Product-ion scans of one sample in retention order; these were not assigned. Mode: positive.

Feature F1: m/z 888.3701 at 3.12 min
365.1447 999
202.0819 589
478.2279 393
888.3694 247
136.0755 208
366.1475 208
411.1499 184
641.2905 155
277.1539 116
249.1593 113
479.2308 111
248.0875 107
524.2333 99
279.0973 88
337.1498 84
320.1229 75
433.2071 73
450.2336 72

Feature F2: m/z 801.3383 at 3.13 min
391.1963 999
278.1129 856
250.1182 790
392.1956 288
411.1493 285
136.0754 254
248.0871 231
279.1021 175
801.3376 165
249.1593 160
524.2335 148
251.1190 123
554.2584 118
277.1539 117
226.1183 99
86.0966 97
133.0607 94
374.1707 86

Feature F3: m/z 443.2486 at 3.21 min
229.1543 999
187.1075 393
230.1574 153
70.0661 142
142.0863 47
136.0760 46
183.1488 45
169.0962 40
188.1115 35
215.1017 26
127.0853 24
231.1568 23

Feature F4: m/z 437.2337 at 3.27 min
437.2357 999
195.1117 103
110.0724 89
226.1179 75
120.0794 69
70.0658 67
136.0773 64
129.1022 60
84.0455 54
126.0543 50
188.9587 43
112.0857 41
158.0975 41
98.0595 40
411.2415 40
156.0757 39
435.1833 37
116.0721 35

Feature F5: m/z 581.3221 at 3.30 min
279.1334 999
261.1638 383
309.6887 316
327.2133 283
280.1361 176
310.1895 165
358.2151 132
214.1294 131
247.1659 129
70.0654 118
197.1031 86
195.1128 78
424.2644 77
529.3115 76
299.2186 74
213.1380 68
295.6916 64
358.7151 62

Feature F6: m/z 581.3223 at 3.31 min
279.1331 999
261.1631 370
327.2131 356
309.6894 349
280.1365 179
70.0654 166
214.1293 166
310.1899 158
247.1656 125
358.2153 111
197.1037 92
213.1378 86
424.2660 82
299.2188 80
195.1114 76
529.3100 75
358.7163 72
295.6911 70

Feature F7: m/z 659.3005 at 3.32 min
202.0817 999
365.1440 504
136.0754 323
249.1596 140
366.1477 117
320.1236 113
203.0851 89
185.0552 86
174.0874 79
337.1493 77
277.1540 66
478.2275 63
157.0603 62
295.1641 50
433.2069 46
86.0956 33
348.1196 28
137.0791 27

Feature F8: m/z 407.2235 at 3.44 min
407.2261 999
405.1735 183
136.0807 77
405.2270 72
120.0808 65
110.0690 59
363.1726 55
129.1007 46
404.2358 45

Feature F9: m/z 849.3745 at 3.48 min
292.1279 999
420.1865 746
136.0754 437
849.3745 245
181.0972 240
583.2482 234
264.1335 233
293.1316 173
558.2524 161
421.1898 157
684.2948 152
403.1598 149
540.2449 130
375.1642 129
257.1238 124
393.1758 123
275.1019 123
267.1328 120

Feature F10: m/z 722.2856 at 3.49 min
136.0753 999
248.0870 444
231.0618 337
133.0607 285
279.0991 188
221.0933 181
336.1194 180
249.1591 143
393.1364 142
411.1513 135
251.1030 123
137.0783 120
337.1223 115
230.0757 108
213.0505 103
155.0829 102
365.1461 99
394.1262 87

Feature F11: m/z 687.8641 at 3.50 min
687.8638 999
480.2791 166
229.1539 153
481.2830 61
383.2286 59
268.1393 54
631.3252 53
631.8220 44
434.2291 41
70.0654 38
496.7522 35
618.3112 30
252.1323 29
434.7288 28
425.7176 27
155.0807 26
358.1838 26
497.2556 25

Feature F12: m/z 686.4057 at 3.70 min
286.1752 999
284.1599 656
302.1704 410
211.1441 230
183.1489 222
401.2383 187
287.1776 144
189.0867 132
86.0967 125
285.1627 97
171.0760 93
373.2434 70
303.1725 68
189.1226 62
185.1656 43
385.2412 40
256.1642 31
184.1531 30

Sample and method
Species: Homo sapiens
Mass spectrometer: maXis
Extract: methanol
Time: time point 6
Material: saliva
Title: SEED - Saliva Metabolomics
Tags: SEED, Saliva
